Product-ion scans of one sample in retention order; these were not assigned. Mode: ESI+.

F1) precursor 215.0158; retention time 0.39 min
strong (>30%): 215.015
weak (<5%): 84.961 121.101 124.038 126.985 128.986 141.091 155.039 159.023 175.002 175.026 183.014 190.960 192.998 211.020 213.229

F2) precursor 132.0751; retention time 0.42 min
strong (>30%): 132.076
medium (5-30%): 85.047 86.028 86.056 90.055 114.060

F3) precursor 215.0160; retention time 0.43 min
strong (>30%): 215.017
medium (5-30%): 128.988 142.002 187.048 193.002
weak (<5%): 74.935 98.974 113.961 123.982 131.976 137.028 137.047 145.002 146.992 151.936 174.991 188.024 191.967 211.017

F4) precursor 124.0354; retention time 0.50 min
strong (>30%): 124.038
medium (5-30%): 79.946 84.961

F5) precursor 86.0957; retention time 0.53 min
strong (>30%): 86.095
medium (5-30%): 86.125 86.251

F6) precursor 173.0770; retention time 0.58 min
strong (>30%): 173.078
medium (5-30%): 84.958 86.096 102.969 125.975 132.948 140.034 143.993 148.997 151.018

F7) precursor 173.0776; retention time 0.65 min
strong (>30%): 173.078
medium (5-30%): 84.952 90.907 110.008 115.036 125.984 131.930 132.891 133.032 145.039 148.995 149.941 150.017 150.965 167.022 167.952

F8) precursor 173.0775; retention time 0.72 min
strong (>30%): 173.079
medium (5-30%): 84.957 125.984 126.975 131.998 139.014 143.997 144.997 149.929 150.018 150.997 159.102 167.013 167.948

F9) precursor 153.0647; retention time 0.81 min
strong (>30%): 153.067
medium (5-30%): 97.007 130.962 130.999 136.035 137.013 140.952

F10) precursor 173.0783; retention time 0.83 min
strong (>30%): 173.078
medium (5-30%): 84.959 102.969 139.017 149.004 149.940 154.958 155.978 162.009 170.980
weak (<5%): 130.965 142.953 143.992

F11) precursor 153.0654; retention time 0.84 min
strong (>30%): 153.064
medium (5-30%): 79.023 125.004 126.022 136.042

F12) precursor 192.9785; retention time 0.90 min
strong (>30%): 146.023 170.071 192.978
medium (5-30%): 89.057 97.027 127.995 130.070 132.995 133.086 139.044 146.976 164.944 164.985 165.023 175.049 178.965 182.045 183.010 186.938

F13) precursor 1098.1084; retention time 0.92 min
strong (>30%): 160.075 177.102
medium (5-30%): 161.078 178.102
weak (<5%): 922.005

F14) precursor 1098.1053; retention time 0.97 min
strong (>30%): 160.075 177.102
medium (5-30%): 161.080 178.106
weak (<5%): 922.008

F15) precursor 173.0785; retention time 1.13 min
strong (>30%): 173.078
medium (5-30%): 84.962 109.101 113.941 120.994 121.010 130.961 139.017 143.986 144.971 149.935 150.014 155.977 156.958 162.016 167.986
weak (<5%): 141.982

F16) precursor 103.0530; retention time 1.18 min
strong (>30%): 84.959 103.053
medium (5-30%): 79.018 88.023 97.019

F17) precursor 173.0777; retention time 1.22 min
strong (>30%): 173.078
medium (5-30%): 84.959 86.089 87.005 115.070 122.019 125.980 130.962 130.990 132.955 143.981 145.983 150.012 150.972 162.007 167.016
weak (<5%): 131.928 155.956

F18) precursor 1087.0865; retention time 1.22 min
strong (>30%): 922.006
medium (5-30%): 166.082 565.969 789.977 922.988 923.024 924.008
weak (<5%): 167.039 225.921 339.944 657.938 677.967 696.653 922.119

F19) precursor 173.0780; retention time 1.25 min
strong (>30%): 84.957 173.080
medium (5-30%): 108.961 112.924 125.983 126.950 131.992 143.087 143.997 146.999 149.962 150.013 154.019 166.985
weak (<5%): 120.984 121.004

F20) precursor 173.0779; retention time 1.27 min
strong (>30%): 84.960 173.077
medium (5-30%): 85.962 102.971 113.962 115.008 125.982 128.020 133.926 143.999 145.992 148.991 149.944 149.965 150.015 152.010 162.008
weak (<5%): 109.098

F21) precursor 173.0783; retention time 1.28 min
strong (>30%): 173.080
medium (5-30%): 84.957 85.963 120.983 125.986 143.997 156.094 161.948 167.965
weak (<5%): 115.012 126.971 131.926 150.017 155.811 162.011 163.012 167.019

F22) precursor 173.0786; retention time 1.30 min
strong (>30%): 84.959 173.075
medium (5-30%): 78.993 83.022 102.971 111.040 113.945 115.036 125.955 125.986 143.997 145.061 148.976 149.937 153.910 154.962 162.011 162.975
weak (<5%): 156.955

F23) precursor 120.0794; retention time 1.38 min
strong (>30%): 120.080
medium (5-30%): 103.054 105.041 114.989

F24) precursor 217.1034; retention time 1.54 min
strong (>30%): 217.105
medium (5-30%): 84.960 128.989 165.011 173.041 176.025 182.946 183.017 193.000
weak (<5%): 104.978 149.018 157.923 190.003 200.909 211.010 212.986 215.086

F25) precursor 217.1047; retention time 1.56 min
strong (>30%): 217.102
medium (5-30%): 112.023 125.984 133.929 143.991 147.069 151.943 160.094 166.987 174.953 176.021 177.006 193.001
weak (<5%): 148.976

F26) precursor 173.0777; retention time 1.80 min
strong (>30%): 173.078
medium (5-30%): 100.941 126.089 131.067 132.010 132.964 148.978 150.014 167.947
weak (<5%): 126.056 149.967

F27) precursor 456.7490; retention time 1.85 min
strong (>30%): 456.749
medium (5-30%): 86.095 157.096 185.091 298.174 364.702
weak (<5%): 129.108 175.100 175.117 181.101 183.144 188.071 232.144 252.133 253.181 270.106 287.138 290.143 308.158 395.227 448.377 454.211

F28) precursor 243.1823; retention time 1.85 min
strong (>30%): 243.182
medium (5-30%): 102.089 123.117 144.104 157.044 162.994 193.135
weak (<5%): 101.020 102.075 103.089 175.083 205.940

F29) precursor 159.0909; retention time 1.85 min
strong (>30%): 159.090
medium (5-30%): 76.039 85.065 101.063 106.990 114.092 125.005 125.962 130.060 130.082 131.970 133.083 142.065

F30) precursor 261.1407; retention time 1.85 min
strong (>30%): 261.138
medium (5-30%): 84.040 86.096 125.125 130.054 132.102 164.975 173.785 198.109 211.062 243.113 244.118
weak (<5%): 83.046 132.045 132.068 142.051 150.020 152.105 159.090 167.016 173.982 251.048

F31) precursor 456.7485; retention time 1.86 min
strong (>30%): 456.748
medium (5-30%): 86.095 157.099 185.090 298.175 308.164 364.708
weak (<5%): 158.098 175.118 184.155 208.894 212.156 232.142 270.192 298.126 308.261 309.156 356.199 365.200 369.136 413.247 441.210

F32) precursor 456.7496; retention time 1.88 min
strong (>30%): 456.748
medium (5-30%): 86.096 157.097 185.092 199.110 298.176 308.169 448.235
weak (<5%): 87.102 101.054 130.094 158.100 167.074 171.107 173.092 186.090 273.931 279.009 323.041 347.166 364.706 365.200

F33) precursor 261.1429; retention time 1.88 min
strong (>30%): 86.092 132.103 196.957 243.128
medium (5-30%): 80.978 84.040 129.069 131.959 150.052 158.063 167.035 168.919 168.981 196.058 197.101 198.111 218.984 224.146 239.050 240.112 244.112 259.135

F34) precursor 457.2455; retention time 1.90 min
strong (>30%): 457.240
medium (5-30%): 128.127 155.117 157.095 185.092 212.144 221.132 224.177 232.140 280.048 289.952 298.175 299.177 304.001 308.165 359.257 364.651 365.186 417.387 419.088 441.210 455.254

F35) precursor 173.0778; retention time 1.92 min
strong (>30%): 173.078
medium (5-30%): 84.959 117.055 126.093 132.002 149.942 150.010 156.098 162.009
weak (<5%): 90.902 111.069 128.103 139.075 147.919 148.011 149.991

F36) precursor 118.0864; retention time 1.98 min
strong (>30%): 118.085
weak (<5%): 79.018

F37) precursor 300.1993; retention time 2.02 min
strong (>30%): 300.199
medium (5-30%): 95.083 123.115 193.138 202.105 206.144 216.122
weak (<5%): 81.069 102.091 115.038 160.072 167.142 194.927 221.804 248.974 250.158 253.068 253.179 259.014 272.167 280.017 288.288

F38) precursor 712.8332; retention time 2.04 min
strong (>30%): 712.833
medium (5-30%): 129.110 157.093 175.104 189.090 217.088 226.086 232.129 256.132 269.194 271.138 274.104 289.143 331.134 417.169 438.208 505.730 581.208 591.190 614.361 616.208 710.349

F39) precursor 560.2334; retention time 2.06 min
strong (>30%): 560.235
medium (5-30%): 127.053 129.064 151.045 170.065 189.087 215.065 227.071 283.103 321.975 348.990 357.108 367.028 400.161 402.261 406.167 423.698 453.951 485.697 487.725 491.534 530.393

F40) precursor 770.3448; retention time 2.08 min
strong (>30%): 770.346
medium (5-30%): 84.078 175.098 190.086 195.111 301.146 321.922 355.175 418.194 459.402 482.234 521.248 556.725 558.985 559.227 562.762 594.768 646.283 655.064 662.309 685.021 725.723

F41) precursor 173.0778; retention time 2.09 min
strong (>30%): 173.077
medium (5-30%): 86.096 128.101 132.102 149.939 150.015
weak (<5%): 79.021 84.958 103.998 129.113 131.929 132.963 133.933 146.997 149.021 150.067 151.938 156.099 160.055 168.979 169.953 170.061

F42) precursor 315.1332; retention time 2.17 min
strong (>30%): 170.079 315.135
medium (5-30%): 130.043 131.001 146.059 149.069 160.074 167.003 167.024 182.082 183.107 223.028 243.053 256.831 269.132 271.077 279.915 296.111 297.121 299.124 313.145 313.180

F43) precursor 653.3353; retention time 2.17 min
strong (>30%): 653.335
weak (<5%): 82.053 129.091 129.105 187.073 190.119 198.899 303.998 329.017 410.985 449.508 462.176 490.085 491.283 497.970 515.435 546.293 547.893 552.438 565.967 647.923 648.353

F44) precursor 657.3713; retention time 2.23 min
strong (>30%): 657.363
medium (5-30%): 139.113 185.069 466.460 622.490 655.325 655.363 655.690
weak (<5%): 112.084 134.998 142.983 331.031 336.181 363.038 403.891 412.172 418.076 491.707 494.890 566.279 636.527 655.853

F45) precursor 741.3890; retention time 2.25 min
strong (>30%): 741.387
medium (5-30%): 195.989 516.070 622.165 736.543
weak (<5%): 238.083 276.104 293.078 334.666 416.440 459.750 480.282 505.498 520.685 547.229 553.724 600.045 600.950 627.210 639.346 672.925 729.838

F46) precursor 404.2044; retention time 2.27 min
strong (>30%): 89.058 99.043 133.088 144.077 163.157 197.105 241.134 393.206 393.708 402.198
medium (5-30%): 87.034 109.069 177.113 184.098 207.079 252.121 283.177 356.114 362.911 381.859 398.875 401.691

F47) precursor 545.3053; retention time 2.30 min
strong (>30%): 89.057 498.488 507.499 519.024 526.504 527.010 542.277 542.774
medium (5-30%): 121.066 133.084 149.006 162.965 177.107 195.120 283.167 317.094 371.079 447.945 465.028 498.991 510.493 534.814

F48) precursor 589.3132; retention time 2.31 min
strong (>30%): 578.324 586.303 589.314
medium (5-30%): 89.057 133.081 221.137 349.185 578.826 579.322 586.815 587.310
weak (<5%): 90.064 215.018 218.115 250.140 331.173 426.746 441.021 511.134 531.025 536.329 564.091

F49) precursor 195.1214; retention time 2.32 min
strong (>30%): 195.123
medium (5-30%): 89.060 90.068 93.070 134.967 135.044 136.048 142.980 151.086 154.130 165.983

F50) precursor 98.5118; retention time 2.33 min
strong (>30%): 87.002 90.945 96.009
medium (5-30%): 77.997

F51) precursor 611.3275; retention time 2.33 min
strong (>30%): 611.325
medium (5-30%): 89.059 133.086 600.339 608.315 608.840 609.347
weak (<5%): 177.111 195.124 221.147 316.177 338.188 371.223 393.205 437.238 526.507 586.298 588.660 600.842 601.824 608.764 609.812

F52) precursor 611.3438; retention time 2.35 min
strong (>30%): 89.060 133.084 177.111 195.122 600.333 600.840 608.323 608.829 609.331
medium (5-30%): 134.090 221.130 228.132 239.151 277.109 283.178 287.150 331.168 371.225 393.211 426.738 470.280 601.355

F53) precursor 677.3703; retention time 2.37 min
strong (>30%): 677.365
medium (5-30%): 133.084 666.375 666.875 674.357 674.857 675.386
weak (<5%): 137.063 155.070 177.111 217.104 261.126 305.161 349.181 363.202 371.229 393.212 437.232 481.259 525.291 622.340 667.383

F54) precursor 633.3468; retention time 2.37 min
strong (>30%): 633.342
medium (5-30%): 89.058 133.084 177.115 221.140 261.132 375.203 415.258 622.352 622.860 630.333 630.834 631.330 631.369
weak (<5%): 131.067 233.073 243.123 283.175 349.185 419.232 499.578 525.284

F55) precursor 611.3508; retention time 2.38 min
strong (>30%): 86.096 89.058 133.084 159.093 253.165 355.278 383.278 492.253 548.796 549.300 569.356 605.831
medium (5-30%): 171.093 172.076 177.107 221.141 225.172 245.186 416.249 483.743 492.755 541.362

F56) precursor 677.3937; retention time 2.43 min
strong (>30%): 89.058 133.085 177.108 233.076 244.825 338.202 501.275 511.926 538.263 599.038 660.687 661.005 666.383 667.144 667.393 675.397
medium (5-30%): 283.195 299.029 371.233 580.385 592.594 626.752

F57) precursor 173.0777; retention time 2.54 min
strong (>30%): 173.080
medium (5-30%): 109.100 131.929 136.073 145.073 150.013
weak (<5%): 123.969 126.927 140.031 148.968 152.151

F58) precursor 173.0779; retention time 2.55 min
strong (>30%): 173.078
medium (5-30%): 109.096 138.971 149.938 150.016
weak (<5%): 90.896 122.021 131.926 149.023 150.945 157.990 165.967

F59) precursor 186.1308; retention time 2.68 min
strong (>30%): 163.115 181.126 186.131
medium (5-30%): 75.024 79.020 89.041 99.064 101.043 105.041 113.962 122.911 127.091 131.930 145.102 145.931 146.090 147.087 164.030 167.049 167.988 180.019

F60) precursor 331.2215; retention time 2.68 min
strong (>30%): 142.049 159.072 160.002 184.061 220.025 331.219
medium (5-30%): 90.054 123.115 130.048 130.086 171.086 202.017 202.111 204.076 208.002 224.115 241.010 243.007 259.054 277.006 293.057 310.996

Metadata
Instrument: maXis
Sample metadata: run type: pooled QC
Data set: CalTech murine model autism study
